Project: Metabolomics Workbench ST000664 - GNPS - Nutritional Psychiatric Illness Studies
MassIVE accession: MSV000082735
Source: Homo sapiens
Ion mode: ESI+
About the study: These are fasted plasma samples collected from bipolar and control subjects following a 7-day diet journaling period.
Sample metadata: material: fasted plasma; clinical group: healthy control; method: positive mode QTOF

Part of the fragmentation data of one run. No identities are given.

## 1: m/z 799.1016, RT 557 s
217.018 56
393.037 4
411.047 100
587.065 6
605.074 31
763.680 2
780.716 3
799.102 16

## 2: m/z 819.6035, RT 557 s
116.970 6
195.036 100
337.243 6
696.582 5
699.585 2
759.585 39
760.576 6
761.592 6

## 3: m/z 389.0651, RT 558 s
116.968 28
134.979 4
195.036 100
371.054 19
389.066 6

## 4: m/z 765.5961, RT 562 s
107.964 3
466.389 2
580.531 3
580.556 2
660.662 3
680.619 100
689.588 5
703.613 9
765.595 89

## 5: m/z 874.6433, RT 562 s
195.034 3
217.018 48
575.479 3
575.506 2
577.523 4
601.520 3
678.421 2
680.616 100
874.648 80

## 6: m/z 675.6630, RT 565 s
360.351 17
640.626 100
675.664 7

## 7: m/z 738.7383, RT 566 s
59.062 13
181.000 5
360.356 5
465.394 6
577.509 4
579.524 33
640.641 16
680.589 17
680.615 12
680.683 21
685.552 7
703.573 6
721.611 5
738.735 100

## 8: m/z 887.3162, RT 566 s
59.063 12
517.423 4
575.491 8
589.470 8
869.713 10
887.322 100

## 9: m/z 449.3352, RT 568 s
59.063 68
116.971 3
195.039 14
197.041 11
253.087 2
254.102 3
259.072 2
369.281 6
373.070 4
449.336 100

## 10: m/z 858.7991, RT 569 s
59.064 6
184.073 11
195.037 9
547.472 74
549.486 10
561.459 4
573.495 15
575.504 20
599.501 22
601.516 17
763.487 5
782.723 3
841.684 22
858.797 100

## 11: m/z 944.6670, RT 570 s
267.266 6
341.301 22
359.314 46
389.147 9
427.241 4
471.227 18
483.386 30
553.301 22
569.332 100
625.458 6
884.542 4
927.632 12
927.659 12
944.672 50

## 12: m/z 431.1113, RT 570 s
116.969 17
134.979 4
195.036 70
237.082 100
431.109 9

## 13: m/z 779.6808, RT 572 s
59.063 9
221.048 7
222.053 2
237.046 4
473.329 5
474.332 13
720.558 3
726.611 4
732.579 6
743.459 6
744.616 41
761.650 3
762.631 7
779.679 100

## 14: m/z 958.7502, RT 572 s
59.064 4
599.508 3
613.470 5
623.491 4
637.469 3
647.500 36
649.518 18
671.488 4
821.474 5
851.520 4
873.482 6
881.573 5
941.716 7
958.745 100

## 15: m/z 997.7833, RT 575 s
167.070 5
289.285 3
307.300 5
427.359 6
429.374 23
430.376 5
445.366 100
446.376 22
485.407 4
503.418 17
915.701 3
921.716 6
939.723 11
997.772 75

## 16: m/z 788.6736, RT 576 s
184.075 29
467.404 4
491.403 8
515.396 6
517.437 4
523.473 6
547.477 5
575.503 12
577.513 14
601.502 5
703.618 53
726.603 5
771.661 4
788.668 100

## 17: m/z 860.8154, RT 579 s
59.063 3
195.035 3
547.466 5
549.486 2
561.449 3
563.462 5
573.485 24
575.501 20
599.500 3
601.515 100
603.530 3
784.747 2
843.697 4
860.810 63

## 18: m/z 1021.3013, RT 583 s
59.062 4
1021.291 100

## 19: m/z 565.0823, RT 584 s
116.969 5
195.035 28
268.951 3
295.000 3
310.997 7
329.006 17
371.054 100
565.083 10

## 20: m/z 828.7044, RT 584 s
264.267 8
507.432 4
530.525 10
531.441 6
533.457 4
557.456 4
571.460 4
573.484 34
599.499 7
601.512 4
810.765 46
811.689 4
821.654 4
828.702 100

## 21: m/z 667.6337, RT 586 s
59.063 17
257.228 2
311.294 1
325.313 2
367.341 8
368.346 2
369.349 8
370.346 10
370.363 2
650.367 1
650.522 3
667.633 100

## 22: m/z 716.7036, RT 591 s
59.063 13
195.032 1
369.353 3
397.227 3
397.373 1
425.317 1
601.513 4
609.222 3
609.262 5
681.650 10
699.399 3
699.620 10
716.699 100

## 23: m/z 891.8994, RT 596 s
577.509 83
578.514 53
579.528 26
592.507 31
601.511 22
602.523 39
603.524 84
604.529 100
606.523 21
618.530 27
625.510 21
823.680 24
856.723 30
874.733 46

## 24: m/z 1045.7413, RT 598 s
116.965 4
195.036 85
217.021 3
823.666 2
849.703 9
850.685 11
850.717 17
851.693 70
899.722 8
900.714 7
949.741 5
1045.732 100

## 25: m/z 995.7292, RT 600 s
195.035 100
573.486 6
647.494 14
648.500 27
649.510 54
650.516 100
673.519 6
674.519 6
696.501 8
698.515 7
849.683 10
875.686 7
978.748 19
978.784 10

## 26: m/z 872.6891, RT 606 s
572.474 12
573.483 34
574.490 77
575.495 100
576.506 70
577.508 74
597.487 15
598.490 55
599.495 71
600.505 30
601.508 36
603.525 7
837.718 14
855.732 90

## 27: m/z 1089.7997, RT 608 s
195.035 17
237.082 100
895.731 4
901.719 9
901.745 4
902.704 3
903.722 3
925.725 24
927.714 4
1030.713 2
1045.659 3
1072.699 4
1089.808 17

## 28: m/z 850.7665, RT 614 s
549.480 5
550.483 9
551.489 13
552.497 12
553.498 6
575.494 7
576.494 12
577.505 11
578.513 7
579.515 5
604.526 6
605.529 6
833.733 4
850.766 100

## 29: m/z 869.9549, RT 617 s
184.080 18
263.254 19
313.268 36
550.505 27
572.589 38
573.485 73
573.514 21
575.494 32
597.503 21
599.508 79
811.602 25
811.667 33
853.726 17
855.740 100

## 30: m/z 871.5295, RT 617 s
551.503 17
552.508 28
573.483 76
574.487 100
575.505 72
576.500 59
597.483 35
598.491 68
599.501 39
600.505 43
601.528 19
604.529 22
854.716 32
854.746 26

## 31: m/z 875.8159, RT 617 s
574.488 11
575.496 35
576.503 68
577.508 100
578.511 82
579.524 14
580.525 12
599.499 9
600.504 35
601.508 73
602.512 64
603.522 12
604.524 12
858.750 67

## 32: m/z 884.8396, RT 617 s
264.271 13
563.502 38
575.501 8
577.515 13
585.488 13
586.588 18
587.504 22
589.518 14
597.484 12
599.504 18
601.515 11
611.497 11
866.826 100
867.741 25

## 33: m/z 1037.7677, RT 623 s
116.968 6
195.037 100
575.508 5
601.521 6
843.671 4
854.709 6
855.740 5
875.814 7
879.732 64
903.731 9
930.739 7
955.764 34
979.722 5
1003.704 3

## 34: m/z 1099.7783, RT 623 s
116.968 6
195.036 93
827.699 4
853.711 14
853.743 15
881.771 3
903.724 5
904.738 23
905.744 100
953.745 3
1039.725 6
1046.711 7
1055.713 7
1099.795 82

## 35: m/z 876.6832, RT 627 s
263.238 4
575.502 39
576.504 93
577.509 98
578.519 87
579.523 83
601.518 35
602.520 98
603.523 100
604.538 8
605.539 9
841.749 6
859.764 35
873.972 6

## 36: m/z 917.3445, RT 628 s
610.891 3
611.877 18
612.882 100
613.889 75
614.894 11
914.389 2
917.339 85

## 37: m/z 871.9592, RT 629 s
572.573 48
572.597 23
573.472 29
573.505 21
574.493 60
574.588 100
575.507 74
576.498 61
598.470 34
598.500 43
599.501 67
600.505 24
600.615 21
854.730 44

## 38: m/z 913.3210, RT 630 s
264.269 2
591.531 1
607.853 3
608.859 32
609.865 37
610.871 29
611.876 20
612.883 13
613.887 5
614.620 2
894.859 9
895.861 4
910.388 1
913.317 100

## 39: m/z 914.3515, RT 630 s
608.858 9
609.864 87
610.872 100
611.877 76
612.884 45
613.889 18
614.895 2
895.862 7
896.864 2

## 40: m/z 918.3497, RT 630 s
611.892 4
612.883 26
613.887 100
614.896 26
915.383 2
918.345 75

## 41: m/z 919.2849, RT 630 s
612.884 7
613.889 72
614.893 100
615.898 10

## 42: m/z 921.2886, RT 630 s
613.891 23
614.892 76
615.895 100
616.897 94
617.906 2
633.863 2

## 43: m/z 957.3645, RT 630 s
59.063 8
100.113 2
954.271 1
957.363 100

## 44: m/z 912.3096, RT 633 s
591.529 4
606.843 2
607.850 21
608.855 22
609.860 24
610.869 17
611.876 10
612.880 6
613.883 2
625.521 2
894.855 7
895.755 1
907.760 3
912.309 100

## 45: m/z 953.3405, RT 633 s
603.529 32
604.537 19
605.545 26
606.552 28
607.556 24
650.512 11
651.523 14
653.546 61
654.555 20
655.561 21
656.570 15
935.799 37
936.800 27
953.338 100

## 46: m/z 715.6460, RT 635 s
147.117 3
161.132 3
369.351 83
370.354 100
698.592 3

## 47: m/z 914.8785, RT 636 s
589.517 15
591.532 16
599.503 16
601.516 59
603.530 14
611.878 7
615.531 91
617.545 100
627.532 26
629.544 8
632.629 8
634.645 15
896.872 33
897.784 34

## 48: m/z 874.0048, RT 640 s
573.487 7
574.484 20
574.595 11
575.504 63
576.504 100
577.514 24
578.521 14
599.498 26
600.506 60
601.512 22
602.518 17
838.708 6
856.745 40
856.829 8

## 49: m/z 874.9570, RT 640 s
263.237 2
575.501 92
577.517 87
601.517 100
603.531 7
857.755 14

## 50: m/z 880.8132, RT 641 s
577.515 4
578.518 11
579.521 26
580.527 28
581.527 16
582.549 1
603.535 1
604.537 6
605.539 12
606.541 18
607.546 11
863.781 2
880.810 100

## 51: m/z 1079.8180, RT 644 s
116.967 3
195.036 81
1079.814 100

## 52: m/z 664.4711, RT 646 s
195.035 4
215.180 4
243.206 5
369.352 100
496.257 4
552.323 13
584.460 4
584.511 4
608.382 6
608.406 7
611.536 3
629.531 3
647.545 16
664.462 30

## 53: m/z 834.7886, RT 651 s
184.074 6
369.352 4
535.505 24
537.523 76
547.476 3
549.489 5
561.522 88
563.537 32
575.501 25
577.521 12
589.553 4
774.573 8
817.763 16
834.785 100

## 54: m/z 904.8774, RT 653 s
265.252 3
575.501 4
577.516 19
603.530 83
605.545 100
607.561 19
631.563 25
887.800 8
901.917 3

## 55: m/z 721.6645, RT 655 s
59.063 65
184.073 10
288.284 8
369.354 36
370.358 100
370.387 7
371.356 82
398.391 9
399.392 7
399.413 7
451.223 10
580.544 9
704.620 9
704.650 9

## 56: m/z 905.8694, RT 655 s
576.503 2
577.518 5
578.522 9
603.534 37
604.538 70
605.550 54
606.552 100
607.562 6
608.567 10
631.563 5
632.567 13
888.805 5

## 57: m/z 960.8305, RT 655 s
175.076 2
415.358 4
441.366 5
645.521 13
673.514 11
673.555 2
687.580 2
693.651 2
737.643 84
925.786 7
936.802 6
943.805 42
960.825 100

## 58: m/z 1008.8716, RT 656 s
122.082 5
341.102 10
549.487 12
599.503 3
627.530 3
687.657 3
709.605 4
813.696 2
814.693 6
923.803 5
990.926 2
991.826 4
991.884 7
1008.885 100

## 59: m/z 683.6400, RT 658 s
59.064 45
116.970 4
237.081 8
261.257 2
287.271 3
341.017 8
369.350 23
383.368 5
385.372 8
386.373 4
429.089 7
623.323 6
623.346 4
683.639 100

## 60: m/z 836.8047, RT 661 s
537.521 66
549.487 2
551.504 6
563.536 100
565.552 6
577.514 17
591.567 2
819.777 15
836.800 52
